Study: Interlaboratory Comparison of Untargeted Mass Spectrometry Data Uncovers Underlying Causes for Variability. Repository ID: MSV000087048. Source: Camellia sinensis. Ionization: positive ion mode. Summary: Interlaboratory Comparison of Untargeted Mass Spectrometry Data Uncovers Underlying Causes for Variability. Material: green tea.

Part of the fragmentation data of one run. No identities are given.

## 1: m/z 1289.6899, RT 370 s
163.0627 : 23
191.1823 : 19
245.1591 : 13
279.1065 : 28
321.0853 : 13
339.0910 : 51
405.3148 : 18
417.3100 : 20
435.3255 : 51
436.3447 : 14
453.3380 : 28
471.3457 : 22
537.3858 : 51
537.4104 : 33
538.3948 : 20
555.4057 : 100
556.4122 : 36
573.4279 : 27
599.3649 : 20
637.4458 : 13
731.4127 : 13
731.4470 : 15

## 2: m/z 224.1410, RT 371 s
79.0538 : 7
93.0704 : 33
101.9505 : 18
119.0522 : 5
121.0653 : 30
142.9779 : 5
165.0550 : 100
166.0587 : 9

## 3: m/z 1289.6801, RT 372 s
131.0507 : 27
191.1946 : 26
211.1434 : 25
401.3251 : 100
419.3208 : 73
435.3207 : 40
437.3410 : 36
453.3471 : 30
456.3507 : 36
461.3422 : 38
479.3386 : 53
479.3622 : 29
480.3630 : 44
555.4050 : 32
568.3906 : 38
627.3754 : 31
627.4014 : 42
629.3637 : 25
757.4191 : 25
884.4412 : 29
911.4254 : 30
1004.9755 : 23

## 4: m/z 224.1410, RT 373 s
58.0657 : 6
79.0559 : 6
93.0695 : 45
100.1131 : 5
101.9517 : 24
119.0530 : 7
121.0660 : 39
142.9779 : 5
165.0549 : 100
166.0595 : 11

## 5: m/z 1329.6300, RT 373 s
85.0273 : 8
191.1863 : 8
435.3695 : 9
437.3521 : 11
453.3285 : 16
455.3391 : 7
553.3903 : 12
560.2739 : 8
625.1417 : 12
625.1688 : 38
626.1543 : 16
666.4001 : 9
727.4174 : 100
728.4006 : 9
729.4424 : 16
861.9578 : 10
978.0162 : 8
994.3759 : 7
1114.5464 : 10
1155.7029 : 9
1285.2616 : 7
1311.1788 : 8

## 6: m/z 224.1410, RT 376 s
79.0541 : 7
93.0700 : 32
100.1127 : 6
101.9507 : 22
121.0648 : 28
165.0552 : 100
166.0587 : 9

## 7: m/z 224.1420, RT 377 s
60.0813 : 5
79.0545 : 6
93.0706 : 37
100.1131 : 6
101.9505 : 18
121.0667 : 31
165.0556 : 100
166.0592 : 12

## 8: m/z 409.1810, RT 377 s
119.0524 : 36
121.1052 : 34
133.1004 : 56
184.0711 : 100
195.0744 : 37
211.1449 : 58
227.1325 : 34
229.1165 : 36
229.1586 : 31
261.1741 : 34
267.2205 : 26
269.1246 : 39
271.0637 : 29
294.0919 : 26
309.1301 : 34
310.1302 : 36
329.7964 : 34
369.1536 : 38
371.1628 : 76
377.7279 : 27
387.1499 : 27
391.2060 : 26

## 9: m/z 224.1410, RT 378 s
58.0641 : 6
79.0539 : 7
93.0704 : 29
94.0747 : 5
100.1110 : 5
101.9501 : 24
121.0665 : 33
165.0554 : 100
166.0591 : 10

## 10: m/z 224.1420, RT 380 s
79.0559 : 8
93.0691 : 36
100.1119 : 5
101.9500 : 29
119.0494 : 7
121.0649 : 33
122.0676 : 5
138.9742 : 4
165.0545 : 100
166.0580 : 10

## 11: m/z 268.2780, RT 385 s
95.0908 : 49
103.9551 : 36
109.1003 : 33
111.0420 : 34
113.0586 : 37
119.0531 : 100
120.0508 : 40
131.0057 : 25
135.0759 : 39
151.0025 : 27
158.1874 : 29
161.1363 : 23
165.0840 : 23
169.1031 : 23
187.0995 : 23
228.2305 : 39
228.2596 : 35
229.0134 : 24
229.1073 : 25
238.1481 : 25
251.1956 : 32
255.2460 : 28

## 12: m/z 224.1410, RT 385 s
79.0555 : 7
93.0706 : 34
94.0726 : 6
101.9501 : 20
119.0487 : 6
121.0664 : 27
165.0557 : 100
166.0622 : 8
